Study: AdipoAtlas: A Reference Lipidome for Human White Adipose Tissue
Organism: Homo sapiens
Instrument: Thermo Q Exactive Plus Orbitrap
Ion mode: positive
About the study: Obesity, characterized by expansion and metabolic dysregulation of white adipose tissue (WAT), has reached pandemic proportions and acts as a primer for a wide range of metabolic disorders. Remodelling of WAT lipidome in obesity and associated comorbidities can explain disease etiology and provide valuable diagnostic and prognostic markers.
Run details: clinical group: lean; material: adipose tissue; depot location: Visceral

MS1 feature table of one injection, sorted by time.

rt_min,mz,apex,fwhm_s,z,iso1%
27.61,140.997,6.2e5,7,-,-
27.62,131.962,3.1e6,6,-,-
27.62,232.928,1.1e6,10,-,-
27.62,362.886,6.1e5,9,-,-
27.62,316.002,5.9e5,9,-,-
27.63,204.054,1.7e6,10,-,-
27.63,542.821,5.8e5,9,-,-
27.64,143.997,3.0e6,7,1,10
27.64,133.960,1.7e6,6,-,-
27.64,255.944,1.5e6,9,1,7
27.64,266.961,7.4e5,10,-,-
27.64,273.955,6.7e5,10,-,-
27.65,214.097,6.7e5,8,-,-
27.65,235.913,6.2e5,14,-,-
27.66,224.128,1.8e6,15,-,-
27.66,151.950,9.1e5,5,-,-
27.67,131.962,4.2e6,12,-,-
27.67,133.960,1.9e6,5,-,-
27.67,242.881,1.8e6,12,1,7
27.67,214.095,1.0e6,13,-,-
27.67,233.915,5.8e5,17,-,-
27.68,214.085,1.3e6,10,-,-
27.68,268.960,7.1e5,10,-,-
27.69,118.065,2.5e6,13,-,-
27.69,102.092,2.3e6,9,-,-
27.69,147.977,1.4e6,21,-,-
27.69,192.976,6.6e5,11,-,-
27.69,185.023,6.5e5,10,-,-
27.70,149.953,1.9e6,11,-,-
27.70,153.948,7.7e5,9,-,-
27.71,145.979,3.0e6,8,-,-
27.71,252.909,2.1e6,12,-,-
27.71,106.958,6.8e5,15,-,-
27.71,224.914,1.4e6,8,-,-
27.71,144.749,5.9e5,19,-,-
27.72,254.907,1.9e6,11,1,10
27.72,190.979,9.8e5,15,-,-
27.73,232.120,7.3e5,9,-,-
27.73,150.951,5.7e5,9,-,-
27.76,226.913,1.4e6,14,-,-
27.76,189.980,1.2e6,26,1,8
27.77,146.977,1.2e6,6,-,-
27.77,148.953,1.2e6,19,-,-
27.77,214.085,1.0e6,5,-,-
27.77,278.911,5.9e5,24,-,-
27.78,212.074,1.7e6,25,-,-
27.78,191.978,5.4e5,21,-,-
27.79,144.988,5.6e5,9,-,-
27.80,101.079,6.7e5,168,-,-
27.83,133.960,1.3e6,8,-,-
27.84,102.092,2.2e6,19,-,-
27.84,145.979,2.1e6,12,-,-
27.84,146.977,9.9e5,4,-,-
27.90,118.065,2.2e6,10,-,-
27.92,131.962,2.0e6,12,-,-
27.92,215.089,1.0e6,13,-,-
27.92,144.978,5.9e5,2,-,-
27.94,186.044,7.1e5,9,-,-
27.99,141.000,3.3e6,10,-,-
28.03,146.983,6.1e5,11,-,-
28.03,123.965,4.8e6,6,-,-
28.04,214.084,8.8e5,6,-,-
28.04,133.960,6.2e5,9,-,-
28.07,100.076,5.5e6,4,-,-
28.09,147.984,2.4e6,4,-,-
28.09,100.076,5.3e6,3,-,-
28.10,214.085,8.1e5,9,-,-
28.13,114.092,7.9e5,8,-,-
28.15,141.000,2.5e6,3,-,-
28.15,147.984,2.1e6,4,-,-
28.17,141.000,3.0e6,10,-,-
28.18,214.084,7.5e5,9,-,-
28.18,214.085,5.9e5,4,-,-
28.19,125.986,2.5e6,3,-,-
28.21,164.920,5.5e5,13,-,-
28.22,100.076,5.7e6,6,-,-
28.22,125.986,2.4e6,4,-,-
28.22,121.966,5.8e6,6,-,-
28.22,118.065,2.2e6,5,-,-
28.25,118.065,2.2e6,4,-,-
28.27,102.092,1.7e6,2,-,-
28.27,144.985,6.2e5,9,1,13
28.29,121.966,3.9e6,3,-,-
28.29,125.986,2.3e6,3,-,-
28.30,102.092,1.7e6,3,-,-
28.31,212.074,1.4e6,11,-,-
28.32,123.965,2.2e6,3,-,-
28.32,147.984,1.1e6,4,-,-
28.33,114.092,7.7e5,3,-,-
28.34,105.954,4.0e6,6,-,-
28.34,121.966,3.9e6,3,-,-
28.35,125.986,2.0e6,5,-,-
28.37,147.984,1.1e6,3,-,-
28.40,100.076,5.6e6,4,-,-
28.41,121.966,3.9e6,3,-,-
28.41,199.189,1.4e6,3,-,-
28.41,214.084,7.7e5,8,-,-
28.42,114.092,8.3e5,19,-,-
28.42,101.079,5.4e5,14,-,-
28.44,199.189,1.5e6,4,-,-
28.44,214.095,7.0e5,17,1,10
28.45,105.954,3.0e6,7,-,-
28.45,141.000,2.9e6,11,-,-
28.47,102.092,1.4e6,2,-,-
28.48,147.984,1.1e6,11,-,-
28.48,125.986,1.9e6,3,-,-
28.50,102.092,1.7e6,2,-,-
28.50,199.189,1.4e6,15,-,-
28.50,171.149,5.4e5,23,-,-
28.52,118.065,2.2e6,8,-,-
28.53,141.000,2.8e6,4,-,-
28.53,215.089,8.3e5,29,-,-
28.53,164.921,6.6e5,20,-,-
28.55,103.956,5.4e6,5,-,-
28.55,125.986,1.8e6,4,-,-
28.55,212.074,1.4e6,17,-,-
28.60,125.986,1.8e6,5,-,-
28.62,141.000,2.9e6,6,-,-
28.62,214.084,8.9e5,19,-,-
28.63,216.085,5.1e6,12,-,-
28.63,103.956,5.1e6,4,-,-
28.63,102.092,1.8e6,2,-,-
28.65,100.076,5.8e6,10,1,10
28.67,105.954,2.0e6,3,-,-
28.67,164.920,6.1e5,15,-,-
28.68,118.065,2.3e6,10,-,-
28.70,216.085,5.1e6,7,-,-
28.70,215.089,8.1e5,17,-,-
28.70,214.095,7.9e5,26,-,-
28.71,212.074,1.3e6,5,-,-
28.71,220.934,6.2e5,7,1,6
28.73,100.076,5.6e6,7,-,-
28.73,103.956,4.6e6,6,-,-
28.74,212.074,1.3e6,2,-,-
28.75,103.956,4.0e6,2,-,-
28.75,199.189,1.5e6,20,-,-
28.75,114.092,8.0e5,5,-,-
28.75,214.084,7.8e5,10,-,-
28.76,102.092,2.1e6,10,-,-
28.76,145.985,1.6e6,4,-,-
28.77,125.986,1.8e6,6,-,-
28.78,145.986,1.4e6,2,-,-
28.80,145.986,1.5e6,11,1,2
28.80,167.013,1.3e6,40,-,-
28.83,216.085,4.9e6,12,-,-
28.83,118.065,2.3e6,7,-,-
28.85,102.092,1.9e6,8,-,-
28.85,212.074,1.3e6,12,-,-
28.87,141.000,2.9e6,12,-,-
28.87,164.921,6.1e5,7,-,-
28.89,114.092,8.1e5,12,-,-
28.91,100.076,5.6e6,2,-,-
28.92,125.986,1.9e6,13,-,-
28.92,100.076,5.8e6,4,-,-
28.94,103.956,3.8e6,11,-,-
28.94,105.954,1.6e6,7,-,-
28.94,288.922,7.1e5,85,-,-
28.95,118.065,2.1e6,8,-,-
28.95,215.089,7.8e5,33,-,-
28.99,216.085,4.8e6,3,-,-
28.99,121.966,1.9e6,24,-,-
29.00,164.921,5.6e5,2,-,-
29.01,100.076,5.2e6,2,1,8
29.01,220.934,6.6e5,19,-,-
29.02,212.074,1.5e6,10,-,-
29.05,125.986,1.7e6,10,-,-
29.05,214.084,8.2e5,16,-,-
29.06,105.954,1.4e6,6,-,-
29.07,118.065,2.2e6,4,-,-
29.10,164.921,5.4e5,4,-,-
29.12,141.000,2.7e6,4,-,-
29.12,103.956,3.1e6,9,-,-
29.12,118.065,2.3e6,2,-,-
29.12,214.084,7.7e5,6,-,-
29.14,102.092,1.7e6,21,-,-
29.15,100.076,5.1e6,4,1,10
29.15,164.921,5.4e5,3,-,-
29.16,145.985,9.4e5,3,-,-
29.17,118.065,2.2e6,6,-,-
29.18,114.092,7.6e5,2,-,-
29.19,114.092,8.3e5,13,-,-
29.20,125.986,1.7e6,4,-,-
29.23,103.956,2.8e6,8,-,-
29.24,214.084,7.1e5,13,-,-
29.25,125.986,1.8e6,4,-,-
29.25,199.189,1.3e6,4,-,-
29.27,216.085,5.0e6,21,-,-
29.27,118.065,2.1e6,6,-,-
29.27,164.921,5.7e5,4,-,-
29.32,199.189,1.4e6,10,-,-
29.32,167.013,1.2e6,6,-,-
29.32,101.080,5.4e5,11,-,-
29.33,105.954,1.2e6,4,-,-
29.35,102.092,2.1e6,4,-,-
29.38,121.966,1.4e6,39,-,-
29.38,105.954,1.1e6,3,-,-
29.40,212.074,1.4e6,21,-,-
29.42,105.954,1.1e6,5,-,-
29.43,171.149,5.4e5,17,-,-
29.43,102.092,1.6e6,4,-,-
29.44,118.065,2.1e6,5,-,-
29.45,125.986,1.7e6,13,-,-
29.47,145.986,8.0e5,8,-,-
29.48,103.956,2.4e6,10,-,-
29.49,212.074,1.4e6,5,-,-
29.51,100.076,5.8e6,3,-,-
29.51,167.013,1.1e6,19,-,-
29.52,102.092,1.9e6,9,-,-
29.56,214.084,6.8e5,6,-,-
29.56,100.076,5.3e6,2,-,-
29.58,212.074,1.2e6,2,-,-
29.58,214.095,7.5e5,22,1,10
29.60,149.023,5.9e5,60,-,-
29.63,125.986,1.6e6,7,-,-
29.63,114.092,7.7e5,4,-,-
29.64,171.149,5.5e5,19,-,-
29.65,100.076,5.5e6,7,1,0
29.65,212.074,1.3e6,8,-,-
29.65,145.986,8.4e5,25,-,-
29.66,216.085,4.4e6,6,-,-
29.66,118.065,2.1e6,8,-,-
29.66,215.089,7.0e5,22,-,-
29.67,105.954,1.0e6,8,-,-
29.67,114.092,7.8e5,5,-,-
29.69,214.084,8.0e5,13,-,-
29.72,105.954,9.4e5,4,-,-
29.75,125.986,1.7e6,9,-,-
29.77,141.000,2.8e6,6,-,-
29.79,105.954,9.5e5,3,-,-
29.80,118.065,2.1e6,8,-,-
29.80,214.085,7.3e5,10,-,-
29.82,214.085,7.7e5,4,-,-
29.83,105.954,8.8e5,4,-,-
29.83,149.023,5.6e5,10,-,-
29.85,141.000,2.7e6,9,-,-
29.85,103.956,2.0e6,3,-,-
29.85,214.084,7.9e5,11,-,-
29.86,199.189,1.4e6,12,-,-
29.90,102.092,1.8e6,11,-,-
29.91,103.956,1.9e6,3,-,-
29.91,212.074,1.3e6,11,-,-
29.91,105.954,8.6e5,9,-,-
29.94,103.956,2.0e6,4,-,-
29.94,214.095,7.4e5,11,-,-
29.94,214.085,6.6e5,6,-,-
29.94,149.023,5.4e5,20,-,-
29.97,125.986,1.7e6,3,-,-
29.97,102.092,1.6e6,4,-,-
30.01,216.085,4.9e6,25,1,12
30.01,141.000,2.9e6,10,1,8
30.01,118.065,2.3e6,10,-,-
30.01,103.956,1.9e6,3,-,-
30.01,125.986,1.7e6,2,-,-
30.01,212.074,1.3e6,7,-,-
30.01,215.089,7.8e5,29,-,-
30.01,214.084,7.6e5,12,-,-
30.04,105.954,8.0e5,4,-,-
30.05,125.986,1.7e6,7,-,-
30.06,167.013,1.2e6,68,-,-
30.06,114.092,8.1e5,8,-,-
30.07,118.065,2.1e6,2,-,-
30.07,102.092,1.7e6,8,-,-
30.07,212.074,1.3e6,6,-,-
30.11,103.956,1.9e6,6,-,-
30.15,105.954,8.4e5,10,-,-
30.16,141.000,2.7e6,7,-,-
30.16,121.966,1.1e6,24,1,3
30.19,118.065,2.2e6,7,-,-
30.20,100.076,5.3e6,8,-,-
30.20,125.986,1.7e6,4,-,-
30.21,220.935,7.0e5,108,-,-
30.22,141.000,2.5e6,3,-,-
30.24,214.084,7.8e5,23,-,-
30.25,216.085,4.8e6,33,-,-
30.25,141.000,2.6e6,9,-,-
30.26,118.065,2.2e6,5,-,-
30.27,125.986,1.6e6,4,-,-
30.30,114.092,7.9e5,7,-,-
30.33,118.065,2.1e6,6,-,-
30.34,103.956,1.8e6,4,-,-
30.34,105.954,7.3e5,24,1,3
30.35,199.189,1.4e6,27,-,-
30.36,102.092,1.8e6,6,-,-
30.39,288.922,7.6e5,74,-,-
30.40,103.956,1.7e6,4,-,-
30.41,141.000,2.5e6,5,-,-
30.42,125.986,1.6e6,3,-,-
30.44,121.966,9.4e5,58,-,-
30.46,102.092,2.0e6,10,-,-
30.47,125.986,1.7e6,4,-,-
30.49,114.092,8.0e5,9,-,-
30.50,103.956,1.7e6,8,-,-
30.51,141.000,2.6e6,5,-,-
30.52,100.076,5.6e6,4,-,-
30.52,118.065,2.0e6,3,-,-
30.55,100.076,5.5e6,3,-,-
30.56,214.084,6.7e5,11,-,-
30.57,125.986,1.6e6,9,-,-
30.58,149.023,6.1e5,33,-,-
30.60,141.000,2.7e6,2,-,-
30.60,118.065,2.2e6,11,-,-
30.60,214.095,6.7e5,22,-,-
30.61,212.074,1.5e6,30,-,-
30.62,103.956,1.7e6,10,-,-
30.63,214.084,6.3e5,7,-,-
30.67,102.092,1.9e6,8,-,-
30.68,199.189,1.3e6,4,-,-
30.68,114.092,8.7e5,10,-,-
30.69,146.980,5.6e6,3,-,-
30.71,100.076,5.2e6,3,-,-
30.75,214.095,6.7e5,6,-,-
30.76,146.980,5.1e6,3,-,-
30.76,141.000,2.5e6,8,-,-
30.76,199.189,1.3e6,2,1,9
30.77,118.065,2.3e6,5,-,-
30.77,212.074,1.3e6,5,-,-
30.77,214.084,8.5e5,9,-,-
30.77,215.089,7.4e5,43,-,-
30.78,102.092,1.9e6,8,-,-
30.78,105.954,7.0e5,5,-,-
30.81,105.954,7.3e5,3,-,-
30.82,125.986,1.6e6,7,-,-
30.84,102.092,1.7e6,5,-,-
30.84,214.085,8.1e5,10,-,-
30.87,125.986,1.6e6,3,-,-
30.87,114.092,8.2e5,8,-,-
30.89,105.954,6.9e5,6,-,-
30.91,214.095,7.4e5,23,-,-
30.92,125.986,1.5e6,4,-,-
30.93,146.980,5.8e6,5,-,-
30.93,100.076,5.4e6,3,1,9
30.93,103.956,1.7e6,4,-,-
30.95,214.084,7.5e5,10,-,-
30.95,220.934,7.0e5,73,-,-
30.97,141.000,2.7e6,8,-,-
30.97,118.065,2.4e6,11,-,-
31.00,102.092,1.8e6,8,-,-
31.01,171.149,5.4e5,59,-,-
31.02,118.065,2.2e6,13,-,-
31.03,102.092,1.7e6,2,-,-
31.04,103.956,1.5e6,3,-,-
31.04,105.954,6.8e5,5,-,-
31.06,167.013,1.1e6,47,-,-
31.07,146.980,5.7e6,5,-,-
31.07,114.092,8.4e5,2,-,-
31.10,214.084,7.7e5,13,-,-
31.13,141.000,2.5e6,4,-,-
31.15,114.092,8.5e5,5,-,-
31.15,101.080,5.6e5,24,-,-
31.18,114.092,8.1e5,3,-,-
31.19,100.076,5.8e6,6,-,-
31.20,125.986,1.6e6,5,-,-
31.22,100.076,5.6e6,3,-,-
31.23,118.065,2.1e6,5,-,-
31.23,214.084,6.6e5,9,-,-
31.25,102.092,2.0e6,3,-,-
31.25,114.092,8.6e5,4,-,-
31.28,125.986,1.6e6,6,-,-
31.28,214.084,8.4e5,10,-,-
31.29,216.085,5.0e6,45,-,-
31.29,141.000,3.0e6,11,-,-
31.30,212.074,1.3e6,53,-,-
31.30,114.092,8.0e5,15,-,-
31.35,118.065,2.3e6,6,-,-
31.35,105.954,7.1e5,18,-,-
31.35,100.076,5.6e6,9,-,-
31.36,102.092,1.9e6,21,-,-
31.37,214.095,7.6e5,37,-,-
31.38,125.986,1.6e6,4,-,-
31.42,118.065,2.1e6,8,-,-
31.42,125.986,1.6e6,7,-,-
31.44,149.023,5.9e5,51,-,-
31.48,199.189,1.3e6,2,-,-
31.48,288.922,7.5e5,117,-,-
31.54,141.000,2.6e6,16,-,-
31.55,118.065,2.1e6,5,-,-
31.55,103.956,1.5e6,6,-,-
31.55,121.966,8.4e5,13,-,-
31.56,216.085,4.5e6,24,-,-
31.56,214.084,7.8e5,17,-,-
31.59,103.956,1.4e6,2,-,-
31.61,121.966,8.0e5,2,-,-
31.61,226.951,5.7e5,73,1,5
31.61,100.076,5.7e6,3,-,-
31.63,118.065,2.2e6,9,-,-
31.68,125.986,1.6e6,4,-,-
31.70,103.956,1.5e6,7,-,-
31.72,125.986,1.6e6,5,-,-
31.75,141.000,2.7e6,16,-,-
31.75,214.084,7.3e5,3,-,-
31.78,103.956,1.4e6,5,-,-
31.79,118.065,2.2e6,3,-,-
31.80,214.095,7.3e5,19,1,9
31.80,105.954,6.2e5,15,-,-
31.80,125.986,1.5e6,3,-,-
31.82,100.076,5.5e6,7,-,-
31.82,146.980,5.3e6,2,-,-
31.86,102.092,1.8e6,19,-,-
31.88,103.956,1.4e6,6,-,-
31.89,199.189,1.4e6,19,-,-
